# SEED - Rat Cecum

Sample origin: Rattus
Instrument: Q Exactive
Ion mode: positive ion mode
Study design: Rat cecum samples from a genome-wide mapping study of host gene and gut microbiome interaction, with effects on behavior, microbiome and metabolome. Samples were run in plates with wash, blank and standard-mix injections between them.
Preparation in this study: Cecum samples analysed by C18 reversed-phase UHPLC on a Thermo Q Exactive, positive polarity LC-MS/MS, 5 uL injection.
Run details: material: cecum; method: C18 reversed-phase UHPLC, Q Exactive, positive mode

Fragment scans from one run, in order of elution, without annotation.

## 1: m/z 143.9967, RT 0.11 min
ms2 <- data.frame(Mz = c(84.9597, 122.0191, 120.0234, 102.9702, 97.0074, 121.9660, 102.9482, 120.9806, 78.9974),
  h = c(1000, 439, 417, 169, 146, 53, 25, 23, 21))

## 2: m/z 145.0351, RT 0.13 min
ms2 <- data.frame(Mz = c(122.0191, 84.9597, 121.9661, 97.0078, 102.9701, 104.0089, 126.9557),
  h = c(1000, 257, 131, 84, 30, 27, 23))

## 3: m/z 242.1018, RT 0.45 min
ms2 <- data.frame(Mz = c(224.0907, 242.0984, 84.0809, 129.1023, 124.0392, 86.0967, 101.0599, 84.0443, 206.0800, 196.0954, 70.0655, 126.0556, 164.0704, 162.0915),
  h = c(1000, 913, 293, 293, 174, 158, 144, 121, 112, 102, 101, 91, 85, 85))

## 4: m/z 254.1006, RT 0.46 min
ms2 <- data.frame(Mz = c(254.1021, 84.0809, 195.1138, 87.0445, 236.1290, 123.0915, 145.0121, 150.8265, 70.0655),
  h = c(1000, 128, 114, 86, 85, 84, 72, 63, 56))

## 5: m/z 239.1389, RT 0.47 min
ms2 <- data.frame(Mz = c(239.1368, 58.0657, 102.0913, 101.0597, 123.0916, 72.0811, 84.0808, 139.0862, 194.0806, 55.0547, 176.0711, 150.0559, 222.1128, 138.0551),
  h = c(1000, 638, 347, 347, 271, 255, 163, 160, 152, 148, 118, 115, 114, 110))

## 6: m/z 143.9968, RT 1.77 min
ms2 <- data.frame(Mz = c(84.9597, 120.0235, 122.0193, 102.9702, 97.0075, 121.9663, 102.0129, 120.9809, 78.9972),
  h = c(1000, 587, 466, 181, 151, 85, 59, 24, 22))

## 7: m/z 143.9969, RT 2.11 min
ms2 <- data.frame(Mz = c(84.9598, 122.0192, 120.0236, 97.0076, 102.9701, 121.9662, 102.0130, 120.9805, 78.9971, 60.9870, 60.9580),
  h = c(1000, 592, 561, 170, 133, 106, 62, 32, 25, 22, 21))

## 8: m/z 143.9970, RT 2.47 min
ms2 <- data.frame(Mz = c(84.9598, 122.0191, 120.0235, 121.9659, 97.0076, 102.9702, 102.0132, 120.9808, 62.9293, 60.9870, 78.9970),
  h = c(1000, 723, 646, 245, 235, 202, 43, 32, 24, 21, 21))

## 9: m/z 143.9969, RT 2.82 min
ms2 <- data.frame(Mz = c(84.9598, 122.0192, 120.0234, 121.9662, 97.0075, 102.9702, 102.0135, 78.9974, 62.9297, 104.0086, 120.9811, 60.9582, 103.9564),
  h = c(1000, 905, 721, 277, 242, 195, 82, 75, 40, 32, 30, 28, 21))

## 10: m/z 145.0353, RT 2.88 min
ms2 <- data.frame(Mz = c(122.0192, 121.9662, 84.9598, 97.0077, 62.9294, 103.9556, 104.0085, 117.0335),
  h = c(1000, 215, 111, 100, 46, 45, 22, 20))

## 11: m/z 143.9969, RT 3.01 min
ms2 <- data.frame(Mz = c(84.9597, 122.0191, 120.0235, 97.0076, 121.9660, 102.9702, 103.0541, 78.9972, 102.0129, 62.9295, 60.9582, 121.0272, 120.9647, 104.0085),
  h = c(1000, 993, 817, 316, 309, 151, 138, 94, 91, 40, 30, 28, 25, 23))

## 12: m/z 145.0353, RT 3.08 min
ms2 <- data.frame(Mz = c(122.0192, 121.9662, 84.9598, 97.0074, 62.9294, 78.9971),
  h = c(1000, 272, 117, 81, 52, 23))

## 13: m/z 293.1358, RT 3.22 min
ms2 <- data.frame(Mz = c(293.1368, 247.0760, 230.1550, 265.0860, 245.7830),
  h = c(1000, 185, 123, 117, 89))

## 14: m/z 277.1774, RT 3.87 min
ms2 <- data.frame(Mz = c(277.1771, 93.0699, 182.1339, 109.1318, 53.9978),
  h = c(1000, 109, 77, 76, 55))

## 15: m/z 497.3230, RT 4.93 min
ms2 <- data.frame(Mz = c(497.3232, 174.9413, 385.3085, 210.8569, 144.8954, 188.1241, 97.9523, 70.0595, 138.8909),
  h = c(1000, 53, 53, 52, 51, 50, 47, 47, 46))

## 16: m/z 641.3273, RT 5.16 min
ms2 <- data.frame(Mz = c(224.0656, 337.1493, 212.0653, 315.1673, 349.1510, 316.2341, 224.0866, 218.0678, 349.7583),
  h = c(1000, 535, 459, 170, 52, 46, 42, 41, 40))

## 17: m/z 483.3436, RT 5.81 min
ms2 <- data.frame(Mz = c(483.3447, 184.0743, 299.2571, 332.7851, 422.2792, 468.3191, 128.0048, 109.9361),
  h = c(1000, 122, 43, 32, 30, 29, 29, 29))

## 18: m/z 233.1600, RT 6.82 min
ms2 <- data.frame(Mz = c(174.1277, 148.1119, 175.9941),
  h = c(1000, 310, 175))

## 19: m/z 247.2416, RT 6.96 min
ms2 <- data.frame(Mz = c(247.2401, 121.1012, 135.1168, 107.0856, 81.0700, 149.1324, 163.1476, 93.0699, 109.1007, 79.0544, 124.0874, 67.0549, 188.1428, 177.1632),
  h = c(1000, 444, 388, 329, 252, 155, 150, 143, 125, 111, 104, 96, 95, 90))

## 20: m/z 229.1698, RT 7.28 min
ms2 <- data.frame(Mz = c(229.1708, 96.9860),
  h = c(1000, 64))

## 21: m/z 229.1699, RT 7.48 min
ms2 <- data.frame(Mz = c(229.1703, 84.9718),
  h = c(1000, 63))

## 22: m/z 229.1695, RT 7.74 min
ms2 <- data.frame(Mz = c(229.1700, 101.9724),
  h = c(1000, 46))

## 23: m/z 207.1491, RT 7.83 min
ms2 <- data.frame(Mz = c(115.9640, 207.1493, 133.9748, 148.1116, 84.9598, 143.9970, 149.0603, 184.0013, 165.9913, 102.9698, 108.0809, 166.0964, 190.1582, 193.9660),
  h = c(1000, 812, 228, 210, 193, 85, 43, 42, 38, 33, 30, 26, 25, 22))

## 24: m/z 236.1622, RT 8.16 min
ms2 <- data.frame(Mz = c(236.1624, 82.8693, 90.9765),
  h = c(1000, 138, 134))

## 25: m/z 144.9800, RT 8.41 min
ms2 <- data.frame(Mz = c(121.9661, 62.9294, 103.9556, 144.9820, 120.9649),
  h = c(1000, 200, 141, 40, 23))

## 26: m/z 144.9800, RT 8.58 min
ms2 <- data.frame(Mz = c(121.9661, 62.9294, 103.9555, 144.9820, 120.9649),
  h = c(1000, 209, 138, 38, 27))

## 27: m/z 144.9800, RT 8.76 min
ms2 <- data.frame(Mz = c(121.9660, 62.9294, 103.9555, 144.9820),
  h = c(1000, 206, 139, 42))

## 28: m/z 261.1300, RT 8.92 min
ms2 <- data.frame(Mz = c(261.1317, 231.9205, 202.1584, 50.9798),
  h = c(1000, 115, 115, 70))

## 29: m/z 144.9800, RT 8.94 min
ms2 <- data.frame(Mz = c(121.9661, 62.9294, 103.9555, 144.9822),
  h = c(1000, 185, 122, 34))

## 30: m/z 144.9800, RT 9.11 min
ms2 <- data.frame(Mz = c(121.9661, 62.9294, 103.9556, 144.9822, 120.9649),
  h = c(1000, 211, 148, 41, 36))

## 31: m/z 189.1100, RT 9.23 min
ms2 <- data.frame(Mz = c(189.1137, 148.0864, 107.0607, 149.0238, 169.1343, 172.0870, 87.9409),
  h = c(1000, 127, 101, 66, 56, 56, 51))

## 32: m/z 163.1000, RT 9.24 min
ms2 <- data.frame(Mz = c(163.0979, 113.9636, 131.9740, 72.9375, 122.0711, 90.9478, 123.0788, 135.0921, 121.0757, 91.9572, 72.0447, 68.0208),
  h = c(1000, 728, 249, 232, 86, 35, 34, 22, 22, 21, 19, 18))

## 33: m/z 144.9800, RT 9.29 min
ms2 <- data.frame(Mz = c(121.9661, 62.9294, 103.9555, 144.9819, 120.9648),
  h = c(1000, 193, 125, 39, 24))

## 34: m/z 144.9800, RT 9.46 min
ms2 <- data.frame(Mz = c(121.9661, 62.9294, 103.9554, 144.9816, 120.9648),
  h = c(1000, 180, 131, 38, 28))

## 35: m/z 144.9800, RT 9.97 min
ms2 <- data.frame(Mz = c(121.9660, 62.9294, 103.9553, 120.9651, 144.9823),
  h = c(1000, 202, 110, 25, 24))

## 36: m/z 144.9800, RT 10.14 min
ms2 <- data.frame(Mz = c(121.9661, 62.9294, 103.9555, 144.9821),
  h = c(1000, 202, 140, 52))

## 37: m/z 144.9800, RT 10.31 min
ms2 <- data.frame(Mz = c(121.9661, 62.9294, 103.9557, 144.9819, 120.9649),
  h = c(1000, 218, 150, 41, 21))

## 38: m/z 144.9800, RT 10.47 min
ms2 <- data.frame(Mz = c(121.9660, 62.9294, 103.9555, 144.9819),
  h = c(1000, 193, 109, 29))

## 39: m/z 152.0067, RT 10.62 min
ms2 <- data.frame(Mz = c(88.0045, 97.0093, 115.9646, 68.0497, 59.9317, 89.0023, 79.0103, 59.9350),
  h = c(1000, 198, 197, 166, 164, 140, 134, 108))

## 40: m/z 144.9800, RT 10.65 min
ms2 <- data.frame(Mz = c(121.9661, 62.9294, 103.9553, 144.9824),
  h = c(1000, 206, 122, 27))

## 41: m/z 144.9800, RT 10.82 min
ms2 <- data.frame(Mz = c(121.9660, 62.9294, 103.9557, 144.9827, 120.9656),
  h = c(1000, 207, 103, 30, 25))

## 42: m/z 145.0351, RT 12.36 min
ms2 <- data.frame(Mz = c(122.0191, 121.9660, 84.9597, 97.0077, 126.9553, 62.9294, 145.0350, 103.9555, 104.0085),
  h = c(1000, 229, 117, 82, 44, 44, 30, 28, 26))
